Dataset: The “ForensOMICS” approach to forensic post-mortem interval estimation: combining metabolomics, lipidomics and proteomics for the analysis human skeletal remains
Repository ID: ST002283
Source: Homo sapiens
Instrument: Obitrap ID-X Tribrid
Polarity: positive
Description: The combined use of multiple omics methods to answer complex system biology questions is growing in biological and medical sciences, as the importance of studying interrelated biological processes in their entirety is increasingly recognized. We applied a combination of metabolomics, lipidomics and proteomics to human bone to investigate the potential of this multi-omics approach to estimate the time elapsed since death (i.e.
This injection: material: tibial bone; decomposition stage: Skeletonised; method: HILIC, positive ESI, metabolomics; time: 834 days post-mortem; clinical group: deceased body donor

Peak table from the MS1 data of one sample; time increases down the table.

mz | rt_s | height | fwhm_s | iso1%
413.2137 | 619 | 7.1e4 | 5 | -
281.1212 | 620 | 2.3e5 | 4 | 13
300.1658 | 620 | 1.7e5 | 5 | 16
287.2182 | 620 | 9.4e4 | 5 | -
694.3615 | 620 | 7.8e4 | 4 | 35
506.2322 | 620 | 7.4e4 | 10 | -
412.2663 | 620 | 6.5e4 | 5 | -
118.0858 | 622 | 1.9e5 | 3 | 8
173.4607 | 622 | 1.6e5 | 3 | -
125.9858 | 624 | 2.0e5 | 7 | -
546.2634 | 624 | 1.6e5 | 5 | 27
532.2477 | 624 | 8.6e4 | 5 | 30
535.2587 | 624 | 7.3e4 | 4 | -
414.2454 | 624 | 7.3e4 | 5 | -
524.2814 | 624 | 7.1e4 | 5 | -
510.2662 | 624 | 1.3e5 | 5 | 24
393.1854 | 624 | 7.7e4 | 4 | -
442.2766 | 624 | 6.4e4 | 4 | -
382.2558 | 625 | 1.3e5 | 4 | 27
130.1586 | 626 | 3.0e5 | 3 | -
307.1368 | 626 | 1.5e5 | 6 | -
511.2498 | 626 | 9.3e4 | 9 | -
415.2294 | 626 | 7.7e4 | 5 | -
441.2931 | 626 | 6.7e4 | 7 | -
287.2182 | 629 | 3.1e5 | 7 | 14
225.0952 | 629 | 1.6e5 | 4 | -
358.2556 | 629 | 8.9e4 | 4 | -
387.1984 | 629 | 8.5e4 | 5 | -
488.7870 | 629 | 7.2e4 | 4 | -
255.1057 | 629 | 9.9e4 | 5 | -
512.3291 | 629 | 6.5e4 | 6 | 37
246.1554 | 630 | 3.1e5 | 5 | 13
608.3497 | 630 | 7.2e4 | 7 | 85
356.1923 | 631 | 2.7e5 | 5 | 15
378.1745 | 631 | 1.7e5 | 5 | 14
259.1394 | 632 | 1.8e5 | 5 | 11
414.2819 | 632 | 1.4e5 | 6 | 17
281.1213 | 633 | 1.4e5 | 5 | -
429.2925 | 633 | 7.5e4 | 5 | -
303.8828 | 634 | 7.1e4 | 11 | -
365.1053 | 634 | 6.3e4 | 5 | -
317.1923 | 635 | 2.0e5 | 9 | -
125.9858 | 635 | 2.0e5 | 2 | -
369.2244 | 635 | 9.7e4 | 7 | 33
501.2448 | 636 | 1.2e5 | 5 | 26
184.9850 | 637 | 1.9e5 | 5 | -
140.9953 | 637 | 8.6e4 | 5 | -
143.9585 | 637 | 7.5e4 | 6 | -
306.8925 | 637 | 7.1e4 | 37 | -
130.1586 | 637 | 3.0e5 | 18 | -
118.0858 | 637 | 2.8e5 | 27 | -
510.2661 | 637 | 2.5e5 | 4 | 15
432.2796 | 637 | 2.3e5 | 6 | 14
388.2540 | 637 | 2.2e5 | 6 | 22
125.9858 | 637 | 2.2e5 | 5 | -
512.3292 | 637 | 1.9e5 | 3 | 33
173.4602 | 637 | 1.8e5 | 2 | -
476.3056 | 637 | 1.8e5 | 23 | -
681.9943 | 637 | 1.6e5 | 4 | -
520.3315 | 637 | 1.5e5 | 28 | -
748.0333 | 637 | 1.4e5 | 3 | -
564.3575 | 637 | 1.4e5 | 5 | 27
637.9685 | 637 | 1.3e5 | 6 | 74
645.4639 | 637 | 1.3e5 | 4 | -
667.4772 | 637 | 1.1e5 | 4 | 72
200.1500 | 637 | 1.1e5 | 3 | -
571.9292 | 637 | 1.1e5 | 6 | -
532.2479 | 637 | 1.0e5 | 3 | -
517.7896 | 637 | 9.9e4 | 4 | 48
527.4014 | 637 | 9.8e4 | 16 | -
379.1698 | 637 | 9.0e4 | 4 | -
357.1875 | 637 | 8.7e4 | 4 | -
579.4249 | 637 | 8.7e4 | 5 | -
559.8230 | 637 | 8.7e4 | 5 | 39
511.2496 | 637 | 8.6e4 | 2 | -
304.1865 | 637 | 8.5e4 | 4 | 29
513.3856 | 637 | 8.2e4 | 5 | -
471.2664 | 637 | 8.1e4 | 4 | -
660.4833 | 637 | 7.8e4 | 3 | -
557.4116 | 637 | 7.6e4 | 12 | -
696.4358 | 637 | 7.5e4 | 5 | 42
469.2405 | 637 | 7.4e4 | 2 | -
594.4438 | 637 | 6.8e4 | 4 | -
565.3082 | 637 | 6.7e4 | 4 | -
616.4573 | 637 | 6.4e4 | 2 | -
372.2591 | 637 | 6.4e4 | 3 | -
378.2246 | 638 | 3.3e5 | 4 | 16
565.8238 | 638 | 6.7e4 | 5 | 53
258.1094 | 639 | 9.3e4 | 5 | -
211.0796 | 639 | 7.2e4 | 4 | -
287.2182 | 640 | 2.4e5 | 5 | 14
281.1213 | 640 | 2.3e5 | 5 | 13
398.2030 | 640 | 1.4e5 | 5 | 22
257.1714 | 640 | 9.6e4 | 5 | -
484.3235 | 640 | 8.7e4 | 5 | 33
484.2506 | 641 | 6.5e4 | 9 | -
344.2399 | 642 | 1.6e5 | 6 | -
453.2926 | 642 | 1.3e5 | 5 | -
227.1497 | 643 | 6.4e4 | 4 | -
342.1766 | 643 | 2.0e5 | 4 | 18
439.2769 | 643 | 1.3e5 | 4 | 29
461.2661 | 643 | 8.3e4 | 5 | 54
364.1586 | 643 | 8.3e4 | 5 | -
439.2293 | 644 | 1.5e5 | 8 | 21
154.1334 | 644 | 1.1e5 | 4 | -
495.2552 | 644 | 9.2e4 | 9 | -
354.2243 | 644 | 7.0e4 | 5 | -
220.1050 | 644 | 6.8e4 | 4 | -
568.3552 | 644 | 6.3e4 | 3 | -
435.1955 | 644 | 8.6e4 | 5 | -
427.2767 | 644 | 6.5e4 | 4 | -
345.2240 | 645 | 8.9e4 | 6 | 14
413.2137 | 645 | 8.6e4 | 5 | -
377.2218 | 645 | 6.6e4 | 4 | 31
112.0865 | 647 | 8.7e4 | 5 | -
374.2144 | 647 | 8.6e4 | 4 | -
173.4613 | 647 | 6.7e4 | 3 | -
601.3418 | 647 | 6.6e4 | 3 | -
623.3140 | 649 | 6.6e4 | 5 | 42
356.2399 | 649 | 1.7e5 | 6 | 17
379.2086 | 649 | 1.1e5 | 5 | 15
567.2871 | 649 | 9.7e4 | 5 | 32
125.9858 | 650 | 2.2e5 | 12 | -
344.2400 | 651 | 1.5e5 | 6 | 15
173.4587 | 651 | 9.0e4 | 4 | -
517.2975 | 651 | 8.7e4 | 7 | 66
202.1657 | 652 | 2.2e5 | 5 | -
558.2658 | 652 | 8.2e4 | 5 | 32
257.1965 | 654 | 1.6e5 | 5 | 11
273.2027 | 654 | 1.5e5 | 5 | -
257.1714 | 654 | 9.1e4 | 9 | -
552.2768 | 654 | 7.0e4 | 6 | -
435.1958 | 655 | 9.5e4 | 4 | -
413.2617 | 656 | 8.5e4 | 5 | -
552.8160 | 656 | 7.0e4 | 7 | 59
328.2330 | 656 | 1.1e5 | 6 | 13
413.2140 | 656 | 7.1e4 | 5 | -
118.0858 | 657 | 2.6e5 | 19 | -
130.1586 | 657 | 2.6e5 | 13 | -
125.9859 | 657 | 2.4e5 | 7 | -
338.1426 | 657 | 2.3e5 | 5 | 13
326.6973 | 657 | 7.5e4 | 5 | -
327.2002 | 657 | 7.0e4 | 7 | -
259.1870 | 658 | 2.1e5 | 5 | -
510.3135 | 658 | 1.8e5 | 5 | 28
316.1607 | 658 | 1.1e5 | 4 | -
312.6942 | 658 | 1.1e5 | 5 | 38
131.1287 | 658 | 1.0e5 | 5 | -
454.2585 | 658 | 7.0e4 | 5 | -
285.2026 | 658 | 2.2e5 | 4 | 12
139.9875 | 659 | 8.7e4 | 13 | -
356.2399 | 660 | 1.3e5 | 5 | -
186.9804 | 661 | 6.6e4 | 12 | -
629.8525 | 661 | 6.6e4 | 8 | 96
186.1344 | 663 | 9.4e4 | 4 | -
130.1586 | 664 | 2.4e5 | 6 | -
569.3503 | 664 | 6.5e4 | 4 | 32
220.1498 | 665 | 7.3e4 | 4 | 66
273.2025 | 667 | 1.5e5 | 5 | 15
342.2241 | 669 | 1.1e5 | 5 | -
413.2613 | 671 | 1.2e5 | 5 | 20
433.0920 | 672 | 1.8e5 | 5 | -
427.0749 | 672 | 1.1e5 | 4 | -
376.2137 | 672 | 7.1e4 | 5 | -
370.2444 | 672 | 7.0e4 | 4 | -
464.0213 | 672 | 6.3e4 | 4 | -
365.1051 | 673 | 2.2e5 | 5 | 17
532.0084 | 673 | 9.4e4 | 4 | -
396.0343 | 673 | 8.2e4 | 5 | -
130.1586 | 673 | 3.0e5 | 7 | -
401.2612 | 673 | 1.2e5 | 5 | 14
355.2083 | 673 | 8.4e4 | 6 | -
173.4597 | 673 | 7.1e4 | 10 | -
125.9858 | 675 | 2.9e5 | 21 | -
330.2238 | 675 | 2.6e5 | 6 | 13
398.2504 | 675 | 1.1e5 | 6 | 17
527.3284 | 675 | 9.8e4 | 5 | 35
361.2085 | 675 | 8.4e4 | 5 | 45
390.7269 | 675 | 8.0e4 | 4 | 43
496.2980 | 675 | 6.8e4 | 5 | -
248.6524 | 676 | 9.7e4 | 5 | -
301.1973 | 678 | 9.7e4 | 5 | 14
231.1808 | 679 | 1.0e5 | 6 | -
457.2875 | 681 | 8.9e4 | 5 | 22
316.2083 | 683 | 1.4e5 | 6 | -
160.1440 | 683 | 8.6e4 | 6 | -
118.0858 | 685 | 3.0e5 | 22 | -
125.9858 | 685 | 2.9e5 | 6 | -
130.1586 | 685 | 2.8e5 | 9 | -
312.6817 | 685 | 7.4e4 | 5 | 32
121.9658 | 685 | 6.5e4 | 13 | -
389.7194 | 687 | 9.1e4 | 5 | 47
532.2846 | 687 | 7.3e4 | 3 | 43
277.1631 | 688 | 6.5e4 | 5 | 28
244.1760 | 691 | 1.3e5 | 5 | -
130.1586 | 692 | 2.9e5 | 7 | -
125.9858 | 694 | 3.2e5 | 12 | -
173.4594 | 694 | 7.4e4 | 3 | -
398.2504 | 694 | 7.0e4 | 6 | -
301.1973 | 695 | 6.3e4 | 5 | -
125.9858 | 697 | 3.2e5 | 3 | -
118.0858 | 698 | 2.9e5 | 8 | -
130.1586 | 698 | 2.9e5 | 13 | -
399.2455 | 698 | 1.5e5 | 4 | 19
284.2058 | 698 | 6.6e4 | 11 | -
371.2396 | 698 | 6.5e4 | 4 | -
328.2081 | 699 | 1.3e5 | 5 | 16
483.7580 | 699 | 6.9e4 | 4 | 37
125.9859 | 701 | 2.8e5 | 12 | -
300.2012 | 701 | 7.8e4 | 22 | 14
118.0859 | 705 | 2.8e5 | 16 | -
328.2082 | 708 | 2.0e5 | 5 | 18
245.1714 | 709 | 1.9e5 | 5 | 10
288.9211 | 711 | 1.7e5 | 72 | -
130.1587 | 712 | 2.6e5 | 3 | -
302.1927 | 714 | 8.6e4 | 13 | -
125.9859 | 716 | 3.1e5 | 6 | -
130.1586 | 716 | 2.7e5 | 7 | -
130.1586 | 725 | 2.4e5 | 6 | -
118.0858 | 725 | 2.4e5 | 8 | -
125.9859 | 732 | 3.8e5 | 12 | -
118.0859 | 732 | 2.9e5 | 10 | -
130.1586 | 732 | 2.6e5 | 7 | -
220.9339 | 732 | 1.1e5 | 76 | -
118.0859 | 738 | 2.7e5 | 9 | -
130.1586 | 738 | 2.6e5 | 6 | -
125.9859 | 743 | 3.6e5 | 7 | -
130.1586 | 746 | 2.2e5 | 2 | -
164.9200 | 752 | 1.0e5 | 28 | -
118.0859 | 754 | 3.1e5 | 7 | -
130.1586 | 754 | 2.3e5 | 8 | -
248.0210 | 756 | 6.3e4 | 5 | -
381.8736 | 757 | 1.4e5 | 10 | -
366.9091 | 757 | 1.1e5 | 9 | -
292.9412 | 757 | 8.1e4 | 13 | -
252.9763 | 757 | 7.2e4 | 7 | -
486.8576 | 757 | 6.9e4 | 9 | -
130.1586 | 760 | 2.5e5 | 6 | -
386.8290 | 760 | 7.0e4 | 12 | -
371.8645 | 762 | 7.3e4 | 14 | -
130.1586 | 762 | 2.9e5 | 9 | -
142.9381 | 762 | 1.5e5 | 24 | -
262.8871 | 762 | 1.4e5 | 20 | -
127.0579 | 763 | 6.5e4 | 69 | -
125.9859 | 764 | 3.8e5 | 6 | -
118.0858 | 768 | 3.0e5 | 6 | -
164.9200 | 768 | 7.4e4 | 14 | -
130.1586 | 774 | 2.2e5 | 10 | -
125.9859 | 777 | 3.8e5 | 10 | -
110.0083 | 777 | 3.3e5 | 9 | 4
202.9966 | 777 | 1.1e5 | 11 | 14
152.0356 | 777 | 8.0e4 | 10 | -
130.1586 | 781 | 2.3e5 | 2 | -
130.1586 | 786 | 2.4e5 | 9 | -
130.1586 | 793 | 2.2e5 | 5 | -
118.0859 | 793 | 2.1e5 | 12 | -
110.0083 | 796 | 8.0e4 | 26 | -
128.0188 | 798 | 1.0e5 | 5 | -
118.0859 | 800 | 2.3e5 | 9 | -
130.1586 | 800 | 2.3e5 | 5 | -
124.0865 | 803 | 8.3e4 | 5 | -
130.1586 | 805 | 2.4e5 | 8 | -
124.0865 | 808 | 1.2e5 | 2 | -
141.9581 | 809 | 2.3e5 | 3 | -
182.9845 | 809 | 8.6e4 | 3 | -
159.9686 | 809 | 6.9e4 | 3 | -
130.1586 | 811 | 2.1e5 | 3 | -
124.0866 | 812 | 7.9e4 | 3 | -
130.1586 | 813 | 1.7e5 | 3 | -
288.9208 | 814 | 6.4e4 | 32 | -
141.9582 | 816 | 3.9e5 | 2 | -
182.9846 | 816 | 1.7e5 | 4 | -
159.9687 | 816 | 1.1e5 | 4 | -
113.9633 | 816 | 7.7e4 | 2 | -
130.1586 | 817 | 2.2e5 | 40 | -
124.0865 | 820 | 1.8e5 | 2 | -
126.9891 | 821 | 1.2e5 | 7 | -
307.9050 | 821 | 7.0e4 | 31 | -
250.9379 | 822 | 8.1e4 | 13 | -
112.9780 | 823 | 6.7e4 | 24 | -
385.9016 | 824 | 1.3e5 | 16 | -
474.8322 | 824 | 2.4e5 | 14 | -
344.8747 | 824 | 2.2e5 | 16 | -
362.8853 | 824 | 2.2e5 | 14 | -
412.8622 | 824 | 1.7e5 | 20 | -
604.7894 | 824 | 9.4e4 | 12 | 13
273.9538 | 824 | 8.4e4 | 18 | -
480.8492 | 824 | 6.3e4 | 36 | -
542.8191 | 825 | 9.4e4 | 14 | 13
168.0156 | 825 | 6.7e4 | 24 | -
102.9699 | 825 | 1.1e5 | 35 | -
448.8332 | 826 | 7.5e4 | 14 | -
282.9041 | 827 | 3.7e5 | 34 | 5
129.9787 | 827 | 1.0e5 | 21 | -
144.9916 | 827 | 6.9e4 | 19 | -
129.9808 | 827 | 6.5e4 | 21 | -
162.0069 | 827 | 7.9e4 | 27 | -
124.0866 | 828 | 1.7e5 | 4 | -
141.9582 | 833 | 3.7e5 | 3 | -
182.9846 | 833 | 1.8e5 | 3 | -
159.9687 | 833 | 1.1e5 | 2 | -
275.8867 | 833 | 7.1e4 | 23 | -
165.9824 | 833 | 6.9e4 | 2 | -
124.0865 | 836 | 1.3e5 | 5 | -
113.9633 | 838 | 8.8e4 | 2 | -
124.0866 | 843 | 3.3e5 | 2 | 6
124.0865 | 847 | 2.2e5 | 2 | -
124.0865 | 851 | 2.0e5 | 2 | -
165.9824 | 852 | 7.6e4 | 4 | -
124.0866 | 853 | 3.1e5 | 3 | 7
182.9846 | 858 | 1.7e5 | 10 | -
165.9824 | 858 | 8.7e4 | 4 | -
124.0866 | 863 | 3.4e5 | 2 | -
130.1586 | 865 | 1.9e5 | 5 | -
124.0866 | 866 | 2.4e5 | 3 | -
130.1586 | 870 | 2.4e5 | 8 | -
130.1586 | 879 | 2.8e5 | 14 | -
124.0866 | 881 | 3.6e5 | 3 | -
182.9845 | 882 | 2.1e5 | 2 | -
113.9633 | 882 | 1.4e5 | 2 | -
159.9687 | 882 | 1.0e5 | 3 | -
139.9875 | 882 | 7.9e4 | 3 | -
223.9877 | 882 | 6.8e4 | 2 | -
200.9718 | 882 | 6.5e4 | 2 | -
165.9824 | 883 | 7.9e4 | 2 | -
124.0866 | 885 | 3.9e5 | 2 | -
118.0858 | 888 | 2.1e5 | 70 | -
130.1586 | 892 | 2.2e5 | 9 | -
118.0858 | 892 | 2.0e5 | 7 | -
